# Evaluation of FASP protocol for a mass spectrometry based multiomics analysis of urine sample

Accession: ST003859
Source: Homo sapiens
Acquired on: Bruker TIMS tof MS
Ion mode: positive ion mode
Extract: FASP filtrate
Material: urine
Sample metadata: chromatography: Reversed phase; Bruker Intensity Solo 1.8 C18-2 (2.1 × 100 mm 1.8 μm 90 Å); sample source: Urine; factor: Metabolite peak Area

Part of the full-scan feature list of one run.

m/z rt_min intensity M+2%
635.369 10.06 2.5e4 7
482.232 10.06 1.5e4 6
274.270 10.11 7.2e5 3
274.738 10.11 1.4e4 -
403.188 10.15 1.1e4 -
230.245 10.17 2.8e5 2
318.296 10.17 1.3e4 -
342.259 10.18 2.6e4 4
555.302 10.20 7.2e4 9
290.265 10.26 2.3e5 3
355.168 10.30 5.7e4 -
244.260 10.30 3.9e4 -
687.347 10.30 1.2e4 12
272.254 10.33 2.7e4 -
254.244 10.34 1.3e4 -
237.145 10.39 1.9e4 -
453.167 10.39 1.0e4 -
257.223 10.43 3.6e4 -
302.265 10.44 7.0e4 3
535.280 10.52 1.1e4 -
209.114 10.74 7.0e4 2
269.134 10.75 2.4e4 -
251.124 10.76 3.3e4 -
467.146 10.77 4.1e4 6
484.284 10.82 2.6e4 -
255.207 10.83 6.1e4 3
273.217 10.83 4.6e4 -
489.239 10.83 4.1e4 6
527.289 10.83 2.9e4 9
291.228 10.83 2.0e4 4
449.247 10.83 1.3e4 -
955.489 10.85 1.1e4 -
431.237 10.86 7.7e4 6
427.154 10.99 1.0e4 6
448.299 11.44 5.5e4 6
288.249 11.45 3.4e4 3
250.174 11.48 1.2e4 -
437.209 11.65 1.0e4 -
422.249 11.99 1.6e4 12
409.156 12.28 3.5e4 5
425.130 12.28 1.8e4 -
209.114 12.50 1.4e4 -
354.095 13.17 1.9e4 -
354.095 14.44 1.2e4 -
299.157 15.30 3.3e4 3
301.137 15.98 2.2e4 -
184.071 16.00 6.1e4 -
813.672 16.12 1.5e4 -
704.567 16.27 1.8e4 -
731.595 16.66 1.1e4 -
703.564 16.66 4.2e4 -
786.588 16.86 2.3e4 -
784.572 16.86 1.6e4 -
758.558 16.86 1.2e4 -
760.573 16.94 1.7e4 -
787.592 17.09 1.2e4 -
385.287 17.23 1.2e4 -
341.261 17.26 1.1e4 -
806.555 17.50 1.4e4 -
808.570 17.54 1.9e4 -
782.556 17.57 2.6e4 -
725.546 17.57 1.9e4 -
804.539 17.57 1.1e4 -
487.353 17.61 1.4e4 7
783.560 17.61 1.2e4 -
399.302 17.68 1.7e4 -
443.328 17.68 1.6e4 -
355.277 17.70 1.5e4 -
559.124 18.20 1.6e4 37
457.343 18.39 1.2e4 10
413.318 18.41 1.4e4 -
369.292 18.42 1.0e4 -
442.401 18.53 2.8e4 7
523.316 18.76 1.6e4 7
406.323 18.82 3.3e4 4
633.141 19.04 1.5e4 44
471.098 19.18 1.5e4 58
413.260 19.97 6.0e4 5
707.158 20.06 2.0e4 50
393.292 20.06 1.1e4 7
419.271 20.28 1.7e4 -
464.383 20.29 5.5e4 -
375.245 20.29 2.3e4 -
687.553 20.66 1.0e4 -
701.538 20.67 4.1e4 -
704.557 20.68 1.9e4 -
338.337 20.82 3.9e4 3
360.318 20.82 1.4e4 -
703.553 20.88 3.8e4 -
685.543 21.00 5.6e4 -
226.948 21.09 1.2e5 -
430.907 21.09 6.6e4 -
362.921 21.09 6.5e4 -
702.853 21.09 3.7e4 -
566.880 21.09 3.7e4 -
770.839 21.09 3.6e4 -
498.894 21.09 2.8e4 -
242.922 21.09 2.8e4 -
634.867 21.09 2.8e4 -
906.812 21.09 2.2e4 -
158.962 21.09 1.7e4 -
378.895 21.09 1.3e4 -
294.935 21.09 1.0e4 -
90.975 21.10 1.7e4 -
725.546 21.10 1.5e4 -
288.918 21.10 1.3e4 -
703.564 21.12 2.6e4 11
